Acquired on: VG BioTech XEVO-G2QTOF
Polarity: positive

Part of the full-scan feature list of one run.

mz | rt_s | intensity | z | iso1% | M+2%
171.992 | 380 | 3.4e2 | - | - | -
111.522 | 381 | 3.3e2 | - | - | -
128.951 | 381 | 3.5e2 | - | - | -
141.956 | 381 | 3.3e2 | - | - | -
199.992 | 382 | 2.8e2 | - | - | -
156.968 | 382 | 3.0e2 | - | - | -
113.963 | 382 | 3.1e2 | - | - | -
171.150 | 382 | 3.0e2 | - | - | -
171.993 | 383 | 3.8e2 | - | - | -
110.521 | 383 | 3.8e2 | - | - | -
154.993 | 383 | 3.5e2 | 1 | 10 | -
199.988 | 383 | 3.9e2 | - | - | -
109.023 | 383 | 3.1e2 | - | - | -
169.978 | 383 | 3.4e2 | - | - | -
171.150 | 384 | 3.0e2 | - | - | -
141.960 | 384 | 5.7e2 | - | - | -
182.983 | 384 | 3.5e2 | - | - | -
154.991 | 384 | 3.8e2 | - | - | -
184.987 | 385 | 3.4e2 | - | - | -
113.962 | 385 | 2.9e2 | - | - | -
158.003 | 385 | 4.7e2 | - | - | -
137.988 | 386 | 2.9e2 | - | - | -
171.150 | 386 | 2.8e2 | - | - | -
113.961 | 386 | 3.6e2 | - | - | -
110.521 | 386 | 2.8e2 | - | - | -
199.987 | 386 | 4.1e2 | - | - | -
141.959 | 387 | 5.0e2 | - | - | -
182.985 | 387 | 5.6e2 | - | - | -
169.977 | 387 | 3.6e2 | - | - | -
111.521 | 387 | 4.5e2 | - | - | -
113.964 | 388 | 3.5e2 | - | - | -
158.001 | 388 | 3.1e2 | - | - | -
199.990 | 388 | 4.3e2 | - | - | -
184.985 | 389 | 3.5e2 | 1 | 17 | -
171.149 | 389 | 2.7e2 | - | - | -
182.988 | 389 | 4.9e2 | - | - | -
158.000 | 390 | 4.0e2 | - | - | -
128.952 | 390 | 3.2e2 | - | - | -
154.989 | 390 | 5.9e2 | - | - | -
158.004 | 390 | 3.7e2 | - | - | -
171.995 | 390 | 4.2e2 | - | - | -
159.964 | 390 | 3.2e2 | - | - | -
113.964 | 390 | 3.3e2 | - | - | -
171.992 | 390 | 3.3e2 | - | - | -
110.520 | 392 | 3.5e2 | - | - | -
199.987 | 392 | 3.2e2 | - | - | -
128.951 | 392 | 5.4e2 | - | - | -
158.002 | 393 | 4.0e2 | - | - | -
171.149 | 393 | 2.8e2 | - | - | -
154.993 | 393 | 3.5e2 | - | - | -
169.977 | 393 | 3.5e2 | - | - | -
184.986 | 393 | 5.2e2 | - | - | -
159.966 | 393 | 3.1e2 | - | - | -
169.979 | 394 | 3.8e2 | - | - | -
184.988 | 394 | 3.5e2 | - | - | -
111.522 | 395 | 3.8e2 | - | - | -
154.990 | 395 | 3.7e2 | - | - | -
169.977 | 395 | 3.6e2 | - | - | -
110.520 | 396 | 2.8e2 | - | - | -
171.150 | 396 | 3.0e2 | - | - | -
156.969 | 396 | 2.7e2 | - | - | -
199.988 | 397 | 4.2e2 | - | - | -
184.989 | 397 | 3.0e2 | - | - | -
176.973 | 397 | 2.7e2 | - | - | -
159.968 | 397 | 2.8e2 | - | - | -
182.987 | 397 | 4.2e2 | - | - | -
110.520 | 398 | 2.8e2 | - | - | -
171.993 | 398 | 4.0e2 | - | - | -
154.991 | 399 | 4.0e2 | - | - | -
158.002 | 399 | 3.1e2 | - | - | -
199.985 | 399 | 4.9e2 | - | - | -
158.004 | 400 | 3.7e2 | - | - | -
113.963 | 400 | 3.6e2 | - | - | -
154.993 | 400 | 3.1e2 | - | - | -
159.964 | 400 | 3.1e2 | - | - | -
184.984 | 401 | 3.7e2 | - | - | -
111.985 | 401 | 2.7e2 | - | - | -
158.002 | 401 | 2.8e2 | - | - | -
199.989 | 401 | 3.3e2 | - | - | -
169.980 | 401 | 2.8e2 | - | - | -
184.987 | 402 | 3.5e2 | - | - | -
154.988 | 402 | 3.1e2 | - | - | -
110.521 | 402 | 3.4e2 | - | - | -
171.993 | 403 | 3.6e2 | - | - | -
171.149 | 403 | 2.7e2 | - | - | -
158.005 | 403 | 3.9e2 | - | - | -
111.521 | 403 | 3.2e2 | - | - | -
137.987 | 403 | 3.4e2 | - | - | -
199.987 | 403 | 3.9e2 | - | - | -
182.986 | 403 | 5.8e2 | - | - | -
128.949 | 403 | 2.9e2 | - | - | -
184.985 | 404 | 4.1e2 | - | - | -
154.992 | 404 | 3.2e2 | - | - | -
158.001 | 404 | 3.5e2 | - | - | -
113.964 | 404 | 3.4e2 | - | - | -
130.005 | 405 | 3.3e2 | - | - | -
141.958 | 405 | 4.8e2 | - | - | -
171.993 | 405 | 3.6e2 | - | - | -
113.961 | 405 | 4.0e2 | - | - | -
154.990 | 406 | 3.4e2 | - | - | -
137.988 | 406 | 3.1e2 | - | - | -
113.965 | 407 | 3.8e2 | - | - | -
184.986 | 407 | 3.6e2 | - | - | -
130.009 | 407 | 3.0e2 | - | - | -
154.993 | 407 | 3.3e2 | - | - | -
171.993 | 408 | 3.8e2 | - | - | -
111.522 | 408 | 3.0e2 | - | - | -
130.009 | 408 | 2.7e2 | - | - | -
199.988 | 409 | 5.8e2 | - | - | -
159.966 | 409 | 3.5e2 | - | - | -
128.951 | 409 | 4.2e2 | - | - | -
139.988 | 409 | 2.7e2 | - | - | -
156.966 | 409 | 3.2e2 | - | - | -
113.967 | 411 | 2.8e2 | - | - | -
184.986 | 411 | 5.2e2 | - | - | -
137.987 | 411 | 3.4e2 | - | - | -
169.978 | 411 | 3.0e2 | - | - | -
171.993 | 411 | 4.2e2 | - | - | -
111.522 | 411 | 4.2e2 | - | - | -
317.051 | 411 | 2.8e2 | - | - | -
159.960 | 412 | 2.7e2 | - | - | -
482.223 | 412 | 2.9e2 | 1 | 17 | -
158.003 | 412 | 4.0e2 | - | - | -
317.053 | 413 | 3.8e2 | - | - | -
127.039 | 413 | 3.0e2 | - | - | -
184.990 | 413 | 3.2e2 | - | - | -
110.522 | 413 | 3.1e2 | - | - | -
184.982 | 414 | 2.7e2 | - | - | -
141.958 | 414 | 3.3e2 | - | - | -
110.519 | 414 | 3.0e2 | - | - | -
482.222 | 414 | 2.9e2 | - | - | -
184.987 | 414 | 3.9e2 | - | - | -
199.990 | 415 | 4.1e2 | - | - | -
113.963 | 415 | 3.0e2 | - | - | -
171.151 | 415 | 2.7e2 | - | - | -
184.988 | 415 | 3.7e2 | - | - | -
199.986 | 415 | 2.7e2 | - | - | -
182.989 | 415 | 2.9e2 | - | - | -
154.989 | 416 | 5.3e2 | - | - | -
184.985 | 416 | 3.2e2 | - | - | -
111.522 | 417 | 3.7e2 | - | - | -
169.978 | 417 | 3.8e2 | - | - | -
158.001 | 417 | 3.6e2 | - | - | -
110.521 | 417 | 3.0e2 | - | - | -
154.992 | 417 | 4.9e2 | - | - | -
141.962 | 417 | 2.9e2 | - | - | -
171.994 | 418 | 3.3e2 | - | - | -
184.987 | 418 | 6.0e2 | - | - | -
199.987 | 418 | 3.8e2 | - | - | -
171.151 | 418 | 3.0e2 | - | - | -
110.521 | 419 | 3.9e2 | - | - | -
113.964 | 419 | 3.2e2 | - | - | -
159.966 | 419 | 3.1e2 | - | - | -
228.199 | 419 | 3.2e2 | - | - | -
201.001 | 419 | 3.1e2 | - | - | -
141.963 | 420 | 3.6e2 | - | - | -
169.980 | 421 | 3.0e2 | - | - | -
130.008 | 421 | 3.3e2 | - | - | -
158.003 | 421 | 4.3e2 | - | - | -
113.964 | 421 | 3.2e2 | - | - | -
137.987 | 421 | 3.2e2 | - | - | -
199.986 | 422 | 4.7e2 | - | - | -
154.991 | 422 | 5.0e2 | - | - | -
158.005 | 422 | 3.5e2 | - | - | -
128.950 | 422 | 5.0e2 | - | - | -
169.976 | 422 | 3.0e2 | - | - | -
199.989 | 422 | 5.5e2 | - | - | -
111.521 | 423 | 4.0e2 | - | - | -
128.955 | 423 | 2.7e2 | - | - | -
182.987 | 423 | 4.8e2 | - | - | -
113.964 | 423 | 3.2e2 | - | - | -
130.007 | 424 | 4.0e2 | - | - | -
182.984 | 424 | 4.9e2 | - | - | -
171.995 | 424 | 3.4e2 | - | - | -
159.962 | 424 | 3.1e2 | - | - | -
130.009 | 424 | 2.6e2 | - | - | -
199.990 | 425 | 4.3e2 | - | - | -
195.995 | 425 | 2.9e2 | - | - | -
139.988 | 425 | 2.8e2 | - | - | -
199.986 | 426 | 4.6e2 | - | - | -
169.977 | 426 | 4.2e2 | - | - | -
111.522 | 427 | 4.6e2 | - | - | -
128.951 | 427 | 4.5e2 | - | - | -
228.196 | 427 | 6.2e2 | - | - | -
110.521 | 427 | 3.8e2 | - | - | -
184.985 | 428 | 5.6e2 | - | - | -
158.004 | 428 | 4.6e2 | - | - | -
130.010 | 428 | 2.8e2 | - | - | -
159.964 | 429 | 4.5e2 | - | - | -
113.017 | 429 | 2.7e2 | - | - | -
171.994 | 430 | 4.2e2 | - | - | -
234.100 | 430 | 2.8e2 | - | - | -
186.983 | 431 | 3.3e2 | - | - | -
171.149 | 431 | 2.7e2 | - | - | -
130.006 | 432 | 3.0e2 | - | - | -
199.988 | 432 | 4.5e2 | - | - | -
169.975 | 432 | 3.3e2 | - | - | -
110.522 | 433 | 3.3e2 | - | - | -
141.961 | 433 | 3.4e2 | - | - | -
158.007 | 433 | 2.8e2 | - | - | -
